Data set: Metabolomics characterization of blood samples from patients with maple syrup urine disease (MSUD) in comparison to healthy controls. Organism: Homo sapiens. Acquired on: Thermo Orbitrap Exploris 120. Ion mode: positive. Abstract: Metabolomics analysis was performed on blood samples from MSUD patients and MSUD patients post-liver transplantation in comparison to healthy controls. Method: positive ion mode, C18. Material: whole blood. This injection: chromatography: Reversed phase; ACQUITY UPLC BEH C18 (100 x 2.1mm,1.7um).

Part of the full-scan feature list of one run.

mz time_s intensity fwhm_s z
280.2627 1 1.2e6 20 -
415.2102 1 9.3e5 3 1
282.2783 1 6.9e6 24 1
195.1012 1 2.5e6 24 -
251.1635 1 1.2e6 25 -
460.2678 1 8.8e5 3 1
201.0079 2 1.0e6 24 -
182.9848 2 5.4e6 23 -
74.0605 2 2.9e6 8 -
81.0703 3 2.9e6 9 1
98.5123 3 2.1e6 8 -
85.1015 3 1.6e6 4 -
85.0782 3 8.3e5 4 -
94.0454 4 9.0e6 2 -
279.1583 4 4.2e6 25 -
199.1689 4 2.3e6 25 -
130.0167 5 2.6e6 8 -
94.0454 6 8.9e6 14 1
85.1015 6 1.6e6 3 -
83.0859 7 4.2e6 4 1
85.0782 7 8.1e5 10 -
249.1843 7 2.2e6 25 -
85.1015 8 1.6e6 1 -
94.5460 10 8.0e5 3 -
83.0861 10 4.1e6 3 -
95.0494 11 8.7e5 4 -
85.1015 11 1.6e6 4 -
202.0157 12 1.7e6 24 -
102.0916 13 7.9e6 2 -
94.5459 14 9.5e5 3 -
83.0608 14 2.0e6 15 -
74.0605 14 2.5e6 8 -
95.0494 14 9.3e5 4 -
102.0916 15 7.3e6 4 -
83.0862 15 3.0e6 4 -
91.0546 15 1.7e6 19 -
110.0088 16 9.7e6 7 -
113.9638 16 2.8e6 12 -
103.1120 17 1.0e7 21 -
74.0605 17 2.4e6 1 -
101.0599 18 1.2e6 18 -
73.0473 18 4.0e6 9 -
83.5372 18 1.6e6 3 -
119.0856 19 3.1e6 18 -
83.0859 20 4.3e6 3 -
94.0454 20 4.2e6 3 -
118.0863 20 2.9e6 10 -
84.0958 20 1.2e6 2 -
149.0231 20 1.2e7 6 -
133.1043 20 8.2e5 24 -
91.0577 21 6.1e6 25 -
74.0605 21 2.5e6 7 -
102.9704 21 1.1e6 24 -
95.0494 21 9.6e5 5 -
137.0595 21 1.7e6 5 -
129.1273 21 1.2e6 25 -
84.0667 21 1.2e6 2 -
101.0599 21 1.1e6 6 -
87.0808 21 8.3e5 22 -
83.0861 21 3.4e6 3 -
73.0653 21 2.2e6 25 -
145.1221 21 1.2e6 25 -
84.0840 21 9.5e5 5 -
88.0761 22 7.3e6 7 -
223.0631 22 1.1e6 25 -
445.1188 22 9.7e5 25 -
153.1271 22 9.0e5 25 -
119.0856 22 3.0e6 5 -
109.1013 22 1.8e6 12 -
85.1015 23 1.3e6 4 -
86.9931 23 1.3e7 2 -
82.0142 23 1.1e7 2 1
73.5323 23 7.7e6 2 -
102.0916 23 7.3e6 4 -
145.0493 23 1.8e6 25 -
84.0667 23 1.1e6 3 -
178.0477 23 8.9e5 2 -
285.1533 23 8.1e5 24 -
83.5363 24 9.1e6 2 -
83.0379 24 6.3e6 3 -
95.0442 24 2.8e6 3 -
94.5458 24 2.1e6 3 -
91.0451 24 2.1e6 3 -
141.0507 24 1.5e6 2 -
161.0292 24 1.4e6 2 -
117.9906 24 1.4e6 2 -
186.0608 24 1.4e6 3 -
74.0326 24 1.1e6 2 -
141.0062 24 1.1e6 3 -
129.0200 24 1.3e7 3 1
171.0661 24 9.6e6 3 1
123.0403 24 8.9e6 2 1
129.0395 24 8.5e6 3 1
152.0357 24 7.9e6 3 1
142.0712 24 6.3e6 2 1
145.0344 24 6.1e6 3 -
146.0296 24 6.0e6 3 1
111.0096 24 5.9e6 3 -
188.0765 24 4.9e6 3 1
165.0606 24 4.7e6 3 1
